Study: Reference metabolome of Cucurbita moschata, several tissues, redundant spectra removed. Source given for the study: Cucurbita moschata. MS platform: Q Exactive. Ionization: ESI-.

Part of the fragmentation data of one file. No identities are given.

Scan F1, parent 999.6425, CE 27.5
strong [over 20%]: 478.2939	281.2484	78.9578
weak [up to 20%]: 479.2975	282.2517	196.0372	140.0109

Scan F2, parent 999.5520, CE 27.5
strong [over 20%]: 397.1348	309.2069	291.1965	197.1176
weak [up to 20%]: 707.3503	415.1458	310.2101	211.1333	199.1335	169.1225	113.0233	111.0804	101.0232	97.0282	89.0231	85.0282	71.0125

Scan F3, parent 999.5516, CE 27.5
strong [over 20%]: 309.2068	197.1176
weak [up to 20%]: 707.3483	415.1454	397.1348	310.2102	291.1965	211.1331	169.1225	113.0232	111.0804	101.0232	96.9588	89.0231	71.0125

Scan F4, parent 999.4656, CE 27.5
strong [over 20%]: 739.2519	721.2408	559.1864	113.0233	101.0233	89.0232	71.0126
weak [up to 20%]: 999.4636	722.2437	577.2014	415.1466	397.1353	383.1193	277.2175	179.0552	161.0448	131.0341	125.0235	119.0340	87.0075	85.0282	73.0281

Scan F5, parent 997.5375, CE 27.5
strong [over 20%]: 397.1351	309.2071	291.1964	289.1809	197.1176	71.0125
weak [up to 20%]: 415.1447	307.1913	297.1530	290.1847	245.1906	235.0823	179.0555	171.1017	125.0235	119.0341	113.0233	111.0804	109.0648	101.0232	96.9589	89.0232

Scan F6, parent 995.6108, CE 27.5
strong [over 20%]: 476.2781	279.2328
weak [up to 20%]: 280.2362	214.0480	78.9578

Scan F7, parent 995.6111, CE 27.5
strong [over 20%]: 476.2780	279.2328	78.9578
weak [up to 20%]: 477.2812	280.2362	196.0373	140.0108

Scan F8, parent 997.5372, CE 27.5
strong [over 20%]: 397.1348	309.2070	307.1914	291.1965	289.1809	197.1176	89.0232	71.0125
weak [up to 20%]: 415.1457	245.1908	211.1332	209.1177	191.1436	185.1173	179.0555	163.1119	125.0234	113.0233	111.0804	101.0232	97.0282	85.0282

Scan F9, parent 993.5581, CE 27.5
strong [over 20%]: 743.6641	526.7881	408.0200	325.2741	325.1848	279.2353	248.9131	171.1024	130.0861	96.9591

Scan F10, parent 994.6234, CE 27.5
strong [over 20%]: 478.2939	281.2485	78.9578
weak [up to 20%]: 479.2971	282.2520	196.0375	140.0106

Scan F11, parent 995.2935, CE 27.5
strong [over 20%]: 609.1459	301.0346	300.0274	271.0246
weak [up to 20%]: 610.1493	255.0296	243.0296	178.9976	151.0027

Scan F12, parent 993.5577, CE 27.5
strong [over 20%]: 993.5585	480.5242	397.1335	357.2281	350.8611	339.1987	191.7960	183.1753	78.9577

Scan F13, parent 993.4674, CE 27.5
strong [over 20%]: 463.2312	403.2099	195.0267	153.0160	141.0159	113.0233	85.0282	71.0125
weak [up to 20%]: 464.2346	421.2132	381.2280	319.1888	243.0484	183.0267	161.0447	143.0339	101.0232	99.0073	95.0126	89.0232	83.0130	73.0281

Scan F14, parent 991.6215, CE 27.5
strong [over 20%]: 397.1351	313.2385	279.2329
weak [up to 20%]: 415.1459	398.1385	314.2422	295.2274	277.2169	235.0821	171.1021	157.0862	153.0915	141.0913	125.0235	119.0340	113.0232	101.0233	89.0232	71.0125

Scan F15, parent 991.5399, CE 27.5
strong [over 20%]: 461.2308	293.2122
weak [up to 20%]: 462.2348	294.2150	275.2015	223.1336	195.1382	185.0212	167.0104	110.9841	78.9578

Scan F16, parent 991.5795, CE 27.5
strong [over 20%]: 474.2628	277.2172
weak [up to 20%]: 475.2676	278.2204	78.9578

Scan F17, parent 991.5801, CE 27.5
strong [over 20%]: 474.2626	277.2172	78.9578
weak [up to 20%]: 475.2656	278.2209	196.0374	140.0110

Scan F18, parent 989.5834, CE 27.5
strong [over 20%]: 483.2730	255.2328
weak [up to 20%]: 484.2758	256.2359	227.0327	152.9950	78.9578

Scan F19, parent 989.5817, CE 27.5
strong [over 20%]: 483.2730	255.2327	152.9949
weak [up to 20%]: 484.2767	256.2362	227.0319	78.9578

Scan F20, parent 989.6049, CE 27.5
strong [over 20%]: 313.2385
weak [up to 20%]: 415.1458	397.1354	314.2418	312.2268	311.2230	295.2277	277.2172	143.0704	129.0547	101.0231	71.0126

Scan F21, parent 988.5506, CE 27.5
strong [over 20%]: 397.1348	277.2171	227.1283	209.1176	102.0548
weak [up to 20%]: 944.5208	675.3591	589.2503	415.1453	379.1239	309.2070	278.2201	235.0819	210.1210	179.0553	161.0444	125.0234	119.0338	113.0232	101.0232	89.0232	71.0125

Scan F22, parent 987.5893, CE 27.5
strong [over 20%]: 311.2227
weak [up to 20%]: 397.1345	312.2263	293.2123	277.2170	195.1384

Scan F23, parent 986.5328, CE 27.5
strong [over 20%]: 986.5325	225.1128	207.1021	102.0549
weak [up to 20%]: 328.1762	311.1696	310.1664	293.2104	277.2172	266.1759	181.1224	163.1119	125.0959	101.0230	99.0076	98.0237	97.0284	89.0232	87.0076	85.0281	84.0440	71.0125

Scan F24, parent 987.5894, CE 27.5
strong [over 20%]: 397.1349	311.2227	277.2172
weak [up to 20%]: 415.1460	312.2260	293.2125	235.0816	211.1336	197.1175	181.1230	129.0910	113.0232	101.0233	89.0232	71.0125

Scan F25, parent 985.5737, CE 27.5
strong [over 20%]: 397.1351	327.2175	277.2171	171.1018
weak [up to 20%]: 707.3505	481.2573	415.1458	328.2214	309.2072	235.0816	229.1440	211.1333	183.1383	152.9949	125.0234	113.0233	101.0232	89.0232	87.0075	85.0282	78.9577	71.0125

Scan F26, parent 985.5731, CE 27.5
strong [over 20%]: 309.2070
weak [up to 20%]: 415.1458	397.1347	310.2107	291.1967	277.2172	71.0126

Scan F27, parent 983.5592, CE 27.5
strong [over 20%]: 415.1455	397.1348	309.2070	293.2122	291.1965	197.1177
weak [up to 20%]: 325.1841	310.2103	294.2158	275.2017	223.1334	211.1332	197.0270	195.1383	125.0235	113.0232	111.0804	101.0232	97.0282	96.9590	89.0231	71.0125

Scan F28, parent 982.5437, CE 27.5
strong [over 20%]: 505.2572	277.2171	152.9949	78.9578
weak [up to 20%]: 506.2605	279.2331	278.2209

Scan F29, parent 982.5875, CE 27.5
strong [over 20%]: 452.2782	255.2327
weak [up to 20%]: 529.3021	453.2804	279.2328	256.2361	196.0373	140.0107	78.9578

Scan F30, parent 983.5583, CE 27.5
strong [over 20%]: 397.1347	309.2069	293.2121	197.1176
weak [up to 20%]: 415.1454	310.2101	294.2148	291.1965	275.2018	235.0817	223.1335	211.1333	195.1382	179.0555	125.0233	113.0232	111.0803	101.0232	97.0283	89.0231	85.0282	71.0125

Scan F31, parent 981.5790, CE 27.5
strong [over 20%]: 341.2329
weak [up to 20%]: 639.3395	621.3279	342.2361	341.1807	243.1599	225.1490	211.1333	193.1226	171.1018	97.0646	84.0204

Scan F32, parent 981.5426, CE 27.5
strong [over 20%]: 397.1348	293.2121	289.1808
weak [up to 20%]: 687.3227	415.1454	307.1911	297.1528	294.2153	290.1844	275.2011	245.1905	235.0819	223.1335	195.1384	179.0553	125.0234	113.0233	109.0647	101.0232	89.0231	85.0281	71.0125

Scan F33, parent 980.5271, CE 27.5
strong [over 20%]: 505.2573	277.2172	152.9950
weak [up to 20%]: 506.2599	278.2205	78.9578

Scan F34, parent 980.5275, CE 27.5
strong [over 20%]: 505.2573	277.2173
weak [up to 20%]: 506.2601	278.2208	152.9949	78.9578

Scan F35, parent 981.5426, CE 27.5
strong [over 20%]: 397.1349	307.1914	293.2122	289.1809
weak [up to 20%]: 415.1457	294.2151	275.2014	245.1909	235.0817	223.1334	209.1176	195.1382	191.1432	125.0235	119.0340	113.0232	101.0232	97.0283	96.9589	89.0232	87.0076	71.0125

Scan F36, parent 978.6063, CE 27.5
strong [over 20%]: 483.2729	255.2327
weak [up to 20%]: 484.2760	256.2361	152.9949	78.9578

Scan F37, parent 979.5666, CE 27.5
strong [over 20%]: 325.1840
weak [up to 20%]: 326.1873	230.0249	197.0270	183.0113

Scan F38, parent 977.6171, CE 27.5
strong [over 20%]: 293.2122
weak [up to 20%]: 294.2155	275.2015	223.1334	195.1384	171.1018

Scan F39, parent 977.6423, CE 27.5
strong [over 20%]: 295.2278
weak [up to 20%]: 296.2314	249.2223	141.1275

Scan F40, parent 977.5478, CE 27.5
strong [over 20%]: 482.2607	481.2571	253.2171	245.0429	152.9948	78.9578
weak [up to 20%]: 483.2667	411.5065	397.1338	339.1995	325.1844	277.2167	255.2324	254.2204	246.0465	227.0328	209.1176	171.0056	153.9979	96.9684	96.9586

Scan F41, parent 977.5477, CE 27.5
strong [over 20%]: 482.2603	481.2573	253.2168	245.0427	209.1178	152.9949	78.9578
weak [up to 20%]: 893.6230	483.2721	482.1968	397.1333	339.1987	325.1857	277.2170	255.2312	254.2206	246.0467	227.0314	171.0055	141.0153	96.9681	96.9589

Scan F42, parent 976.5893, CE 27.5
strong [over 20%]: 481.2570	245.0428	152.9949	78.9577
weak [up to 20%]: 482.2606	253.2170	171.0055

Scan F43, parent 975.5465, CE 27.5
strong [over 20%]: 476.2782	279.2329	78.9578
weak [up to 20%]: 975.5431	477.2824	280.2360	196.0373	140.0109

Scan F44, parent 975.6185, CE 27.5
strong [over 20%]: 297.1132
weak [up to 20%]: 298.1166	279.1027	261.0919	243.0812	242.0734	131.0493

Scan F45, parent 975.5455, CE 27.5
strong [over 20%]: 529.3022	445.2362	277.2173	78.9578
weak [up to 20%]: 530.3074	446.2396	279.2331	278.2210	185.0210	167.0108	113.0234	110.9842	85.0284	75.0073	71.0127

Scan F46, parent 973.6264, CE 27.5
strong [over 20%]: 478.2939	281.2485
weak [up to 20%]: 282.2519	78.9578

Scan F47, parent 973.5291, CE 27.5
strong [over 20%]: 527.2861	445.2360	277.2172
weak [up to 20%]: 528.2914	446.2352	278.2209	185.0213	113.0233	110.9842	85.0283	78.9577	75.0074	71.0126

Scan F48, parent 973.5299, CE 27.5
strong [over 20%]: 527.2863	445.2361	277.2172
weak [up to 20%]: 528.2891	278.2206	185.0214	113.0234	110.9841	85.0282	78.9578	71.0126

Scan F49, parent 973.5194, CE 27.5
strong [over 20%]: 297.1528
weak [up to 20%]: 298.1559	230.0249	197.0270	183.0113

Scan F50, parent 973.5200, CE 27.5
strong [over 20%]: 297.1527
weak [up to 20%]: 298.1560	230.0249	198.0345	197.0270	183.0112

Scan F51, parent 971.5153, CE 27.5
strong [over 20%]: 474.2627	277.2173	78.9578
weak [up to 20%]: 971.5144	475.2663	278.2208	214.0482	196.0373	152.9951	140.0107

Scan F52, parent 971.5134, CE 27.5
strong [over 20%]: 474.2624	277.2172	78.9578
weak [up to 20%]: 971.5062	475.2678	278.2202	214.0482	140.0111

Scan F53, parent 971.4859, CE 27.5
strong [over 20%]: 161.0446	149.0446	113.0233	101.0232	83.0126	73.0282	71.0125
weak [up to 20%]: 221.0661	203.0551	155.0341	143.0340	131.0340	125.0233	119.0339	95.0125	89.0231	85.0282	72.9918

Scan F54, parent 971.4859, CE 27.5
strong [over 20%]: 441.2490	399.2387	161.0446	113.0233	101.0232	89.0232	85.0282	73.0282	71.0125
weak [up to 20%]: 442.2519	381.2282	191.0198	179.0555	159.0291	143.0338	119.0339	99.0075	96.9588	95.0126	87.0076	83.0125	72.9918

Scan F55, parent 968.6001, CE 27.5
strong [over 20%]: 447.2517	279.2329
weak [up to 20%]: 484.2761	483.2732	448.2550	280.2364	256.2364	255.2327	185.0213	152.9949	110.9842	78.9578

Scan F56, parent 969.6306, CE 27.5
strong [over 20%]: 271.2279	225.2219
weak [up to 20%]: 272.2307

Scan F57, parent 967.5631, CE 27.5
strong [over 20%]: 415.1456	397.1349	291.1966	277.2171	89.0231	71.0125
weak [up to 20%]: 675.3593	398.1381	305.0879	278.2205	247.2063	235.0819	179.0554	165.1276	161.0446	125.0234	119.0339	113.0233	101.0232	97.0283	87.0075	85.0282

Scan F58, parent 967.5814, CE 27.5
strong [over 20%]: 657.3685	599.3263	541.2847
weak [up to 20%]: 658.3721	600.3286	581.3143	542.2892	523.2733	511.2750	497.2589	485.2581	361.1331	347.1561	307.1222	305.1074	78.9580	69.0333

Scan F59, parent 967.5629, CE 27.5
strong [over 20%]: 397.1349	309.2069	291.1965	277.2171	71.0125
weak [up to 20%]: 415.1455	310.2108	235.0815	197.1176	179.0554	171.1018	161.0445	125.0234	119.0339	113.0232	111.0805	101.0232	97.0282	89.0232	87.0075	85.0282	73.0281

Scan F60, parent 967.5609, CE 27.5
strong [over 20%]: 483.2724	397.1349	293.2122	255.2327
weak [up to 20%]: 484.2758	415.1461	309.2080	294.2156	275.2014	256.2359	195.1385	183.1385	152.9949	113.0233	101.0232	96.9589	89.0232	78.9578	71.0126

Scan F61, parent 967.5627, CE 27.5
strong [over 20%]: 293.2120
weak [up to 20%]: 415.1453	397.1345	294.2152	275.2012	223.1332	195.1382	101.0232	89.0231	71.0125

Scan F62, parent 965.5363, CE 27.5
strong [over 20%]: 483.2717	481.2570	255.2326	245.0428	152.9948	78.9577
weak [up to 20%]: 484.2760	482.2607	256.2360	253.2170	227.0323	171.0055

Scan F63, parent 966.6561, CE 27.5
strong [over 20%]: 966.6620	906.6747	905.6716
weak [up to 20%]: 907.6802	904.6651	679.5105	513.2017	453.3361	439.2290	438.2279	226.1631	225.1602	214.1523	213.1488	96.9588	84.0526	83.0488	81.0333	78.9580
